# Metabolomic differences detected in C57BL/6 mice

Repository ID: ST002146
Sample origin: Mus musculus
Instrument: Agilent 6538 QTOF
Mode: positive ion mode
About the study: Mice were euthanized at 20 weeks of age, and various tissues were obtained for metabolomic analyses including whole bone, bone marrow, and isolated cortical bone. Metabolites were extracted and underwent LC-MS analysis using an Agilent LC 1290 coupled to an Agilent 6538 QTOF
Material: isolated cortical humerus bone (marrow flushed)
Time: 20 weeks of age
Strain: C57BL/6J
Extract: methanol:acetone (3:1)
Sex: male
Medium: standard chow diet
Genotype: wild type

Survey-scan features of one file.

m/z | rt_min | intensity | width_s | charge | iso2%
247.048 | 6.66 | 7.3e3 | 8 | - | -
185.095 | 6.66 | 5.9e3 | 16 | - | -
260.078 | 6.66 | 4.4e3 | 8 | - | -
335.114 | 6.66 | 4.3e3 | 7 | - | -
223.088 | 6.66 | 3.4e3 | 8 | - | -
121.550 | 6.66 | 2.3e3 | 8 | - | -
133.076 | 6.66 | 1.9e3 | 22 | - | -
103.053 | 6.66 | 1.8e3 | 8 | - | -
392.151 | 6.66 | 1.7e3 | 10 | - | -
290.125 | 6.66 | 1.5e3 | 7 | - | -
181.105 | 6.66 | 1.4e3 | 14 | - | -
205.038 | 6.68 | 1.2e4 | 14 | 1 | -
709.291 | 6.68 | 5.2e3 | 7 | - | -
263.076 | 6.68 | 5.0e3 | 11 | - | -
295.045 | 6.68 | 5.0e3 | 10 | - | -
434.055 | 6.68 | 4.4e3 | 8 | - | -
436.049 | 6.68 | 3.6e3 | 10 | - | -
646.397 | 6.68 | 1.7e3 | 8 | - | -
622.396 | 6.68 | 1.7e3 | 15 | - | -
400.076 | 6.68 | 1.6e3 | 8 | - | -
275.101 | 6.68 | 1.6e3 | 12 | - | -
358.136 | 6.70 | 1.1e4 | 11 | - | -
102.951 | 6.70 | 6.9e3 | 146 | - | -
343.281 | 6.70 | 6.4e3 | 8 | 2 | -
379.243 | 6.70 | 5.8e3 | 8 | 2 | -
101.962 | 6.70 | 5.6e3 | 18 | - | -
370.241 | 6.70 | 4.7e3 | 7 | - | -
651.251 | 6.70 | 4.6e3 | 10 | - | -
314.150 | 6.70 | 3.9e3 | 10 | - | -
701.551 | 6.70 | 3.5e3 | 7 | 1 | -
264.262 | 6.70 | 3.2e3 | 14 | - | -
567.294 | 6.70 | 3.2e3 | 14 | 2 | -
293.047 | 6.70 | 3.0e3 | 16 | - | -
380.246 | 6.70 | 2.9e3 | 7 | - | -
396.093 | 6.70 | 2.3e3 | 11 | - | -
390.143 | 6.70 | 2.1e3 | 8 | - | -
399.756 | 6.70 | 1.8e3 | 10 | - | -
333.995 | 6.70 | 1.7e3 | 11 | - | -
289.119 | 6.70 | 1.6e3 | 14 | - | -
834.587 | 6.70 | 1.6e3 | 8 | - | -
264.109 | 6.73 | 1.0e4 | 12 | 1 | -
340.034 | 6.73 | 4.5e3 | 11 | 1 | -
171.018 | 6.73 | 3.9e3 | 11 | - | -
143.024 | 6.73 | 2.7e3 | 19 | - | -
342.038 | 6.73 | 2.5e3 | 15 | - | -
225.128 | 6.73 | 2.4e3 | 11 | - | -
151.126 | 6.73 | 1.6e3 | 14 | - | -
126.023 | 6.75 | 1.3e4 | 18 | - | -
579.838 | 6.75 | 9.5e3 | 8 | 1 | -
234.060 | 6.75 | 9.5e3 | 11 | - | -
593.212 | 6.75 | 6.1e3 | 8 | - | -
237.006 | 6.75 | 5.3e3 | 12 | - | -
594.365 | 6.75 | 4.9e3 | 8 | - | -
166.128 | 6.75 | 4.8e3 | 11 | - | -
376.012 | 6.75 | 4.8e3 | 14 | - | -
378.011 | 6.75 | 3.9e3 | 8 | - | -
153.008 | 6.75 | 3.2e3 | 10 | - | -
208.027 | 6.75 | 2.8e3 | 8 | - | -
395.872 | 6.75 | 2.3e3 | 7 | - | -
158.127 | 6.75 | 2.3e3 | 7 | - | -
193.053 | 6.75 | 1.5e3 | 12 | - | -
111.940 | 6.77 | 8.4e3 | 64 | - | -
310.095 | 6.77 | 6.7e3 | 12 | - | -
249.086 | 6.77 | 6.0e3 | 10 | - | -
217.097 | 6.77 | 3.8e3 | 11 | - | -
331.996 | 6.77 | 2.4e3 | 18 | - | -
199.047 | 6.77 | 2.3e3 | 10 | - | -
149.935 | 6.77 | 2.2e3 | 25 | - | -
202.096 | 6.77 | 2.1e3 | 16 | - | -
415.016 | 6.77 | 1.7e3 | 26 | - | -
719.563 | 6.77 | 1.6e3 | 7 | - | -
580.348 | 6.79 | 8.1e3 | 7 | 1 | -
111.943 | 6.79 | 7.6e3 | 19 | - | -
378.139 | 6.79 | 3.2e3 | 5 | - | -
245.095 | 6.79 | 1.5e3 | 10 | - | -
118.907 | 6.82 | 1.2e4 | 79 | - | -
200.079 | 6.82 | 8.8e3 | 10 | - | -
141.043 | 6.82 | 7.4e3 | 18 | - | -
232.106 | 6.82 | 4.0e3 | 10 | - | -
207.040 | 6.82 | 2.0e3 | 10 | - | -
602.336 | 6.82 | 1.8e3 | 7 | - | -
116.970 | 6.82 | 1.7e3 | 10 | - | -
128.140 | 6.82 | 1.4e3 | 5 | - | -
298.076 | 6.84 | 5.1e3 | 10 | - | -
265.059 | 6.84 | 4.5e3 | 10 | - | -
506.353 | 6.84 | 3.3e3 | 11 | - | -
393.033 | 6.84 | 2.6e3 | 26 | - | -
117.957 | 6.84 | 2.5e3 | 20 | - | -
211.012 | 6.84 | 2.0e3 | 14 | - | -
219.080 | 6.84 | 1.9e3 | 14 | - | -
245.127 | 6.84 | 1.5e3 | 12 | - | -
123.962 | 6.86 | 5.2e3 | 35 | - | -
330.141 | 6.86 | 3.3e3 | 11 | - | -
365.120 | 6.86 | 2.8e3 | 7 | - | -
486.156 | 6.86 | 2.6e3 | 18 | - | -
139.984 | 6.86 | 2.2e3 | 7 | - | -
589.804 | 6.86 | 2.1e3 | 10 | - | -
112.954 | 6.88 | 4.2e3 | 29 | - | -
502.323 | 6.88 | 3.9e3 | 12 | - | -
658.228 | 6.91 | 1.2e4 | 10 | 1 | 61
312.630 | 6.91 | 1.1e4 | 8 | 2 | -
383.161 | 6.91 | 9.1e3 | 8 | 1 | -
875.426 | 6.91 | 4.8e3 | 7 | 1 | -
675.290 | 6.91 | 4.0e3 | 8 | - | -
288.074 | 6.91 | 3.9e3 | 7 | - | -
690.239 | 6.91 | 3.6e3 | 7 | - | -
531.240 | 6.91 | 3.2e3 | 10 | - | -
258.107 | 6.91 | 2.8e3 | 10 | - | -
718.183 | 6.91 | 2.2e3 | 5 | - | -
1133.641 | 6.93 | 1.3e4 | 7 | 1 | -
587.306 | 6.93 | 1.2e4 | 5 | - | -
295.655 | 6.93 | 9.0e3 | 7 | - | -
584.293 | 6.93 | 8.5e3 | 7 | - | -
378.085 | 6.93 | 8.5e3 | 12 | - | -
929.433 | 6.93 | 8.2e3 | 5 | 1 | -
597.294 | 6.93 | 7.6e3 | 7 | 2 | -
648.273 | 6.93 | 7.3e3 | 8 | - | -
742.439 | 6.93 | 5.8e3 | 7 | 1 | -
280.073 | 6.93 | 5.6e3 | 10 | - | -
237.065 | 6.93 | 5.4e3 | 8 | - | -
663.252 | 6.93 | 4.8e3 | 8 | - | -
905.439 | 6.93 | 4.4e3 | 5 | - | -
313.627 | 6.93 | 4.2e3 | 11 | - | -
339.195 | 6.93 | 3.5e3 | 20 | - | -
538.382 | 6.93 | 3.5e3 | 5 | - | -
642.256 | 6.93 | 3.4e3 | 10 | - | -
289.640 | 6.93 | 3.3e3 | 11 | - | -
357.241 | 6.93 | 3.0e3 | 34 | - | -
1225.552 | 6.93 | 2.3e3 | 7 | - | -
291.015 | 6.93 | 2.0e3 | 5 | - | -
340.124 | 6.95 | 1.3e4 | 11 | - | -
583.293 | 6.95 | 1.2e4 | 5 | - | -
291.644 | 6.95 | 1.1e4 | 8 | 2 | -
582.285 | 6.95 | 1.1e4 | 7 | - | -
562.318 | 6.95 | 1.0e4 | 7 | - | -
1089.677 | 6.95 | 1.0e4 | 7 | 1 | 109
612.312 | 6.95 | 9.7e3 | 5 | 2 | -
573.307 | 6.95 | 9.1e3 | 5 | 2 | -
601.850 | 6.95 | 8.7e3 | 7 | 2 | -
275.043 | 6.95 | 8.6e3 | 10 | - | -
624.263 | 6.95 | 8.5e3 | 11 | - | -
575.307 | 6.95 | 8.1e3 | 5 | 2 | -
282.014 | 6.95 | 6.2e3 | 12 | - | -
290.623 | 6.95 | 6.1e3 | 5 | - | -
652.281 | 6.95 | 5.9e3 | 7 | - | -
128.960 | 6.95 | 5.1e3 | 64 | - | -
166.056 | 6.95 | 4.8e3 | 10 | - | -
139.121 | 6.95 | 4.6e3 | 16 | - | -
614.259 | 6.95 | 4.5e3 | 5 | - | -
316.126 | 6.95 | 4.2e3 | 8 | - | -
259.047 | 6.95 | 3.8e3 | 8 | - | -
294.102 | 6.95 | 3.4e3 | 15 | - | -
571.793 | 6.95 | 3.4e3 | 8 | - | -
311.162 | 6.95 | 3.0e3 | 15 | - | -
343.178 | 6.95 | 2.9e3 | 11 | - | -
228.113 | 6.95 | 2.8e3 | 8 | - | -
634.226 | 6.95 | 2.8e3 | 11 | - | -
410.551 | 6.95 | 2.8e3 | 5 | - | -
885.465 | 6.95 | 2.5e3 | 5 | - | -
169.041 | 6.95 | 2.3e3 | 12 | - | -
107.081 | 6.95 | 2.0e3 | 5 | - | -
644.259 | 6.95 | 1.9e3 | 7 | - | -
281.658 | 6.98 | 1.1e4 | 7 | 2 | -
1087.658 | 6.98 | 9.8e3 | 8 | 1 | -
380.157 | 6.98 | 9.6e3 | 7 | - | -
564.308 | 6.98 | 9.3e3 | 8 | - | -
1109.640 | 6.98 | 7.9e3 | 10 | 1 | -
1067.686 | 6.98 | 5.7e3 | 5 | - | -
140.540 | 6.98 | 5.7e3 | 12 | - | -
252.948 | 6.98 | 4.4e3 | 15 | - | -
600.264 | 6.98 | 4.2e3 | 5 | - | -
560.802 | 6.98 | 3.9e3 | 7 | - | -
424.142 | 6.98 | 2.9e3 | 10 | - | -
628.284 | 6.98 | 2.9e3 | 12 | - | -
616.260 | 6.98 | 2.6e3 | 7 | - | -
881.439 | 6.98 | 2.3e3 | 5 | - | -
1211.521 | 6.98 | 1.9e3 | 10 | - | -
1063.658 | 7.00 | 1.3e4 | 8 | 1 | 57
1085.640 | 7.00 | 1.3e4 | 10 | 1 | -
237.987 | 7.00 | 1.2e4 | 12 | - | -
551.812 | 7.00 | 5.1e3 | 5 | - | -
288.635 | 7.00 | 4.6e3 | 7 | - | -
511.350 | 7.00 | 4.5e3 | 5 | - | -
857.437 | 7.00 | 4.2e3 | 5 | - | -
1019.686 | 7.00 | 4.1e3 | 7 | - | -
529.318 | 7.00 | 3.7e3 | 7 | - | -
424.149 | 7.00 | 3.6e3 | 7 | - | -
310.028 | 7.00 | 3.5e3 | 12 | - | -
297.158 | 7.00 | 2.1e3 | 12 | - | -
478.320 | 7.02 | 1.1e4 | 7 | 1 | -
523.796 | 7.02 | 1.1e4 | 7 | - | -
1061.641 | 7.02 | 1.1e4 | 7 | 1 | -
586.228 | 7.02 | 1.1e4 | 7 | - | -
535.795 | 7.02 | 8.5e3 | 5 | - | -
316.021 | 7.02 | 7.9e3 | 12 | - | -
537.301 | 7.02 | 7.6e3 | 5 | 1 | 73
156.517 | 7.02 | 5.5e3 | 10 | - | -
252.954 | 7.02 | 5.3e3 | 19 | - | -
296.050 | 7.02 | 5.3e3 | 8 | - | -
112.987 | 7.02 | 5.2e3 | 7 | - | -
335.159 | 7.02 | 4.6e3 | 10 | - | -
578.273 | 7.02 | 4.5e3 | 8 | - | -
255.999 | 7.02 | 4.5e3 | 12 | - | -
670.446 | 7.02 | 4.4e3 | 7 | - | -
259.652 | 7.02 | 3.8e3 | 11 | - | -
611.314 | 7.02 | 3.7e3 | 16 | 2 | -
507.316 | 7.02 | 3.5e3 | 5 | - | -
178.916 | 7.02 | 3.0e3 | 14 | - | -
315.026 | 7.02 | 2.9e3 | 10 | - | -
803.428 | 7.02 | 2.7e3 | 7 | - | -
222.014 | 7.02 | 2.4e3 | 10 | - | -
260.156 | 7.02 | 2.2e3 | 5 | - | -
580.281 | 7.04 | 1.2e4 | 8 | 1 | -
239.234 | 7.04 | 1.1e4 | 7 | 1 | -
275.626 | 7.04 | 1.1e4 | 7 | 2 | -
459.241 | 7.04 | 5.5e3 | 7 | - | -
550.253 | 7.04 | 5.5e3 | 5 | - | -
162.943 | 7.04 | 4.1e3 | 12 | - | -
295.188 | 7.04 | 3.8e3 | 10 | - | -
317.606 | 7.04 | 3.7e3 | 7 | - | -
1098.619 | 7.04 | 3.4e3 | 5 | - | -
577.269 | 7.04 | 3.1e3 | 7 | - | -
313.590 | 7.04 | 2.4e3 | 7 | - | -
149.030 | 7.04 | 2.2e3 | 10 | - | -
158.088 | 7.04 | 2.1e3 | 15 | - | -
192.951 | 7.04 | 1.7e3 | 19 | - | -
406.137 | 7.04 | 1.4e3 | 10 | - | -
715.427 | 7.07 | 6.5e3 | 8 | 1 | -
392.144 | 7.07 | 2.6e3 | 23 | - | -
309.618 | 7.07 | 1.9e3 | 5 | - | -
492.302 | 7.09 | 8.2e3 | 7 | 1 | -
584.327 | 7.09 | 4.6e3 | 11 | - | -
117.957 | 7.09 | 1.6e3 | 11 | - | -
179.937 | 7.09 | 1.6e3 | 31 | - | -
273.661 | 7.11 | 8.4e3 | 7 | 2 | -
111.940 | 7.11 | 7.9e3 | 123 | - | -
147.087 | 7.11 | 6.4e3 | 86 | - | -
166.128 | 7.11 | 3.9e3 | 8 | - | -
251.043 | 7.11 | 3.7e3 | 20 | - | -
337.180 | 7.11 | 2.0e3 | 10 | - | -
113.068 | 7.13 | 3.5e3 | 12 | - | -
574.315 | 7.13 | 3.2e3 | 7 | - | -
272.655 | 7.13 | 2.7e3 | 7 | - | -
620.307 | 7.13 | 1.5e3 | 7 | - | -
176.113 | 7.16 | 7.6e3 | 23 | - | -
634.331 | 7.16 | 6.2e3 | 7 | 2 | -
623.864 | 7.16 | 6.1e3 | 8 | 2 | -
528.334 | 7.16 | 5.1e3 | 7 | - | -
425.224 | 7.16 | 4.5e3 | 8 | - | -
268.638 | 7.16 | 3.7e3 | 5 | - | -
348.130 | 7.16 | 2.2e3 | 29 | - | -
359.078 | 7.16 | 2.2e3 | 65 | - | -
701.449 | 7.16 | 2.0e3 | 5 | - | -
485.129 | 7.16 | 2.0e3 | 11 | - | -
445.263 | 7.16 | 1.8e3 | 5 | - | -
560.324 | 7.16 | 1.8e3 | 10 | - | -
123.962 | 7.18 | 5.5e3 | 34 | - | -
288.014 | 7.18 | 4.8e3 | 15 | - | -
290.013 | 7.18 | 2.6e3 | 10 | - | -
161.101 | 7.18 | 2.3e3 | 8 | - | -
220.854 | 7.18 | 2.2e3 | 18 | - | -
299.061 | 7.18 | 1.7e3 | 7 | - | -
559.312 | 7.18 | 1.5e3 | 14 | - | -
633.333 | 7.20 | 4.3e3 | 14 | 2 | -
129.933 | 7.20 | 1.6e3 | 14 | - | -
140.066 | 7.23 | 2.4e3 | 54 | - | -
149.935 | 7.23 | 1.7e3 | 23 | - | -
600.323 | 7.23 | 1.6e3 | 15 | - | -
133.036 | 7.25 | 9.5e3 | 27 | - | -
531.232 | 7.25 | 2.0e3 | 15 | - | -
182.958 | 7.25 | 1.7e3 | 53 | - | -
187.102 | 7.25 | 1.5e3 | 16 | - | -
384.114 | 7.27 | 1.2e4 | 14 | 1 | 9
217.103 | 7.27 | 4.0e3 | 11 | - | -
297.044 | 7.27 | 2.6e3 | 18 | - | -
245.967 | 7.27 | 2.3e3 | 15 | - | -
224.096 | 7.27 | 2.1e3 | 35 | - | -
536.326 | 7.27 | 1.6e3 | 7 | - | -
281.051 | 7.27 | 1.6e3 | 5 | - | -
550.253 | 7.29 | 6.1e3 | 12 | 2 | -
247.048 | 7.29 | 2.3e3 | 11 | - | -
378.139 | 7.29 | 2.2e3 | 16 | - | -
248.049 | 7.29 | 2.0e3 | 45 | - | -
213.099 | 7.29 | 2.0e3 | 22 | - | -
661.328 | 7.29 | 1.7e3 | 14 | - | -
158.092 | 7.29 | 1.6e3 | 11 | - | -
334.115 | 7.32 | 1.3e4 | 10 | 1 | 13
655.340 | 7.32 | 4.2e3 | 12 | 2 | -
1077.519 | 7.32 | 3.6e3 | 14 | 1 | -
112.083 | 7.32 | 3.4e3 | 74 | - | -
350.086 | 7.32 | 3.3e3 | 11 | 1 | -
312.132 | 7.32 | 2.2e3 | 12 | - | -
242.126 | 7.34 | 1.3e4 | 49 | 1 | -
439.900 | 7.34 | 6.9e3 | 8 | 3 | -
645.875 | 7.34 | 5.5e3 | 7 | 2 | -
197.886 | 7.34 | 2.4e3 | 26 | - | -
663.333 | 7.34 | 2.2e3 | 12 | - | -
622.301 | 7.34 | 2.2e3 | 15 | 1 | -
365.160 | 7.34 | 2.0e3 | 14 | - | -
308.102 | 7.36 | 5.0e3 | 8 | - | -
615.345 | 7.36 | 3.2e3 | 7 | - | -
129.098 | 7.36 | 2.6e3 | 91 | - | -
638.331 | 7.36 | 2.4e3 | 10 | - | -
639.325 | 7.36 | 2.3e3 | 8 | - | -
333.150 | 7.36 | 1.6e3 | 15 | - | -
232.886 | 7.36 | 1.5e3 | 84 | - | -
166.092 | 7.38 | 5.8e3 | 52 | - | -
263.104 | 7.38 | 5.6e3 | 56 | - | -
186.105 | 7.38 | 3.9e3 | 12 | - | -
163.966 | 7.38 | 3.8e3 | 64 | - | -
683.312 | 7.38 | 2.5e3 | 16 | 1 | 82
104.951 | 7.38 | 1.9e3 | 18 | - | -
127.103 | 7.38 | 1.9e3 | 48 | - | -
613.328 | 7.38 | 1.6e3 | 19 | - | -
204.083 | 7.38 | 1.4e3 | 11 | - | -
836.532 | 7.38 | 1.4e3 | 52 | - | -
115.975 | 7.41 | 6.1e3 | 168 | - | -
107.060 | 7.41 | 3.8e3 | 12 | - | -
181.105 | 7.41 | 3.1e3 | 59 | - | -
635.312 | 7.41 | 3.1e3 | 20 | - | -
801.418 | 7.41 | 2.4e3 | 12 | - | -
633.324 | 7.41 | 1.8e3 | 14 | - | -
574.299 | 7.41 | 1.7e3 | 8 | - | -
171.091 | 7.43 | 4.9e3 | 35 | - | -
135.053 | 7.43 | 3.1e3 | 19 | - | -
125.984 | 7.43 | 2.9e3 | 11 | - | -
194.088 | 7.43 | 2.5e3 | 48 | - | -
396.114 | 7.43 | 2.2e3 | 19 | - | -
114.088 | 7.43 | 2.0e3 | 59 | - | -
249.091 | 7.45 | 2.9e3 | 38 | - | -
178.884 | 7.45 | 1.9e3 | 18 | - | -
735.283 | 7.45 | 1.8e3 | 18 | - | -
337.097 | 7.45 | 1.4e3 | 10 | - | -
230.884 | 7.48 | 6.4e3 | 124 | - | -
180.109 | 7.48 | 2.6e3 | 29 | - | -
687.281 | 7.48 | 1.9e3 | 15 | - | -
103.053 | 7.48 | 1.7e3 | 33 | - | -
131.085 | 7.48 | 1.5e3 | 10 | - | -
149.940 | 7.48 | 1.4e3 | 8 | - | -
150.123 | 7.50 | 4.9e3 | 83 | - | -
609.295 | 7.50 | 4.2e3 | 8 | - | -
677.352 | 7.50 | 3.9e3 | 12 | 2 | -
638.296 | 7.50 | 2.3e3 | 11 | - | -
117.957 | 7.50 | 2.0e3 | 82 | - | -
689.289 | 7.50 | 1.8e3 | 10 | - | -
587.315 | 7.50 | 1.8e3 | 7 | - | -
633.333 | 7.50 | 1.5e3 | 12 | - | -
147.108 | 7.52 | 9.9e3 | 56 | - | -
188.914 | 7.52 | 9.5e3 | 119 | - | -
197.133 | 7.52 | 4.6e3 | 48 | - | -
377.153 | 7.52 | 4.4e3 | 7 | - | -
191.072 | 7.52 | 4.0e3 | 60 | - | -
200.034 | 7.52 | 3.4e3 | 44 | - | -
210.084 | 7.52 | 2.6e3 | 52 | - | -
342.064 | 7.52 | 2.6e3 | 42 | - | -
295.045 | 7.52 | 2.3e3 | 37 | - | -
623.343 | 7.52 | 2.1e3 | 10 | - | -
295.188 | 7.52 | 2.0e3 | 53 | - | -
161.101 | 7.52 | 1.8e3 | 35 | - | -
104.954 | 7.52 | 1.4e3 | 25 | - | -
762.396 | 7.52 | 1.4e3 | 10 | - | -
614.293 | 7.52 | 1.4e3 | 15 | - | -
670.365 | 7.54 | 7.2e3 | 7 | 2 | -
454.572 | 7.54 | 5.7e3 | 10 | - | -
331.020 | 7.54 | 3.5e3 | 35 | - | -
227.111 | 7.57 | 1.1e4 | 59 | - | -
285.089 | 7.57 | 7.9e3 | 52 | - | -
234.119 | 7.57 | 3.7e3 | 12 | - | -
678.357 | 7.57 | 3.3e3 | 12 | - | -
157.075 | 7.57 | 3.0e3 | 46 | - | -
169.113 | 7.57 | 2.8e3 | 40 | - | -
308.096 | 7.57 | 2.6e3 | 18 | - | -
250.091 | 7.57 | 1.5e3 | 16 | - | -
214.915 | 7.59 | 8.4e3 | 97 | - | -
197.138 | 7.59 | 4.7e3 | 25 | - | -
185.058 | 7.59 | 4.5e3 | 37 | - | -
140.915 | 7.59 | 2.9e3 | 40 | - | -
226.152 | 7.61 | 2.5e3 | 35 | - | -
305.154 | 7.61 | 2.4e3 | 50 | - | -
197.891 | 7.61 | 1.9e3 | 14 | - | -
1221.974 | 7.61 | 1.5e3 | 41 | - | -
125.984 | 7.63 | 3.4e3 | 31 | - | -
286.094 | 7.63 | 1.5e3 | 14 | - | -
105.951 | 7.68 | 1.2e4 | 217 | - | -
271.072 | 7.68 | 2.7e3 | 60 | - | -
640.310 | 7.68 | 2.1e3 | 10 | - | -
730.303 | 7.68 | 2.0e3 | 14 | - | -
301.061 | 7.68 | 1.7e3 | 41 | - | -
525.245 | 7.68 | 1.4e3 | 10 | - | -
699.369 | 7.70 | 3.0e3 | 15 | 2 | -
728.312 | 7.70 | 2.6e3 | 11 | - | -
405.185 | 7.70 | 1.8e3 | 12 | - | -
164.077 | 7.70 | 1.6e3 | 8 | - | -
478.320 | 7.70 | 1.5e3 | 41 | - | -
692.378 | 7.72 | 5.9e3 | 8 | 2 | -
536.238 | 7.72 | 4.8e3 | 14 | 2 | -
469.252 | 7.72 | 4.6e3 | 8 | 3 | -
689.901 | 7.72 | 2.8e3 | 10 | - | -
1049.484 | 7.72 | 2.5e3 | 14 | 1 | -
518.318 | 7.72 | 2.3e3 | 10 | - | -
